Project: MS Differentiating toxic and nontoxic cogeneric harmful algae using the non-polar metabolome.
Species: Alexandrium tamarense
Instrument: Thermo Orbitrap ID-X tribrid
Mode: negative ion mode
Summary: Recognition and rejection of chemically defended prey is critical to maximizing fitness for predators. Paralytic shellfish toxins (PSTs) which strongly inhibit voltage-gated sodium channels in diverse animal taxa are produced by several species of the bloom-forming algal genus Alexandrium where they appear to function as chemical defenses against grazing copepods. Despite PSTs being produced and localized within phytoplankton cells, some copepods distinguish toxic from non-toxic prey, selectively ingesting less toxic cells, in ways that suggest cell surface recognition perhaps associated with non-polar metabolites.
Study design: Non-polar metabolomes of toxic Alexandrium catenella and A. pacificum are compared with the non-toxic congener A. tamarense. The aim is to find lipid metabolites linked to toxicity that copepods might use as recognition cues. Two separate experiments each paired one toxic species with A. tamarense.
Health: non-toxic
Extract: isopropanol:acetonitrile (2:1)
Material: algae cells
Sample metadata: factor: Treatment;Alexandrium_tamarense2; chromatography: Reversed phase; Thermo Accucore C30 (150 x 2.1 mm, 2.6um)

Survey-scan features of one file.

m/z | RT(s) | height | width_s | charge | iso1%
350.126 | 56 | 5.3e5 | 7 | - | -
469.245 | 56 | 5.3e5 | 14 | - | -
541.303 | 56 | 4.4e5 | 16 | - | -
439.234 | 56 | 4.3e5 | 13 | - | -
564.321 | 56 | 4.1e5 | 8 | - | -
173.435 | 56 | 3.5e5 | 14 | - | -
449.232 | 56 | 3.0e5 | 12 | - | -
409.223 | 56 | 2.8e5 | 14 | - | -
748.472 | 56 | 2.7e5 | 10 | - | -
563.262 | 56 | 2.6e5 | 10 | - | -
437.218 | 56 | 2.6e5 | 10 | - | -
561.291 | 56 | 2.4e5 | 9 | - | -
613.286 | 56 | 2.3e5 | 7 | - | -
409.187 | 56 | 2.1e5 | 6 | - | -
587.343 | 56 | 2.1e5 | 9 | - | -
597.291 | 56 | 2.1e5 | 10 | - | -
486.243 | 56 | 1.9e5 | 4 | - | -
461.232 | 56 | 1.8e5 | 12 | - | -
341.197 | 56 | 1.2e6 | 11 | 1 | 24
255.161 | 56 | 1.1e6 | 9 | 1 | 18
343.212 | 56 | 9.8e5 | 10 | - | -
543.282 | 56 | 5.2e5 | 13 | - | -
527.287 | 56 | 4.5e5 | 16 | - | -
453.250 | 56 | 4.5e5 | 13 | - | -
269.122 | 56 | 3.9e5 | 5 | - | -
287.187 | 56 | 3.9e5 | 11 | - | -
489.271 | 56 | 3.8e5 | 9 | - | -
459.260 | 56 | 3.8e5 | 13 | - | -
495.261 | 56 | 3.5e5 | 14 | - | -
601.286 | 56 | 3.1e5 | 10 | - | -
1115.706 | 56 | 3.1e5 | 19 | - | -
259.156 | 56 | 2.9e5 | 10 | - | -
599.307 | 56 | 2.8e5 | 16 | - | -
517.303 | 56 | 2.2e5 | 12 | - | -
221.082 | 57 | 7.7e5 | 6 | - | -
449.150 | 57 | 7.7e5 | 8 | - | -
501.271 | 57 | 6.3e5 | 11 | - | -
515.287 | 57 | 4.6e5 | 14 | - | -
525.308 | 57 | 4.0e5 | 25 | - | -
473.276 | 57 | 4.0e5 | 20 | - | -
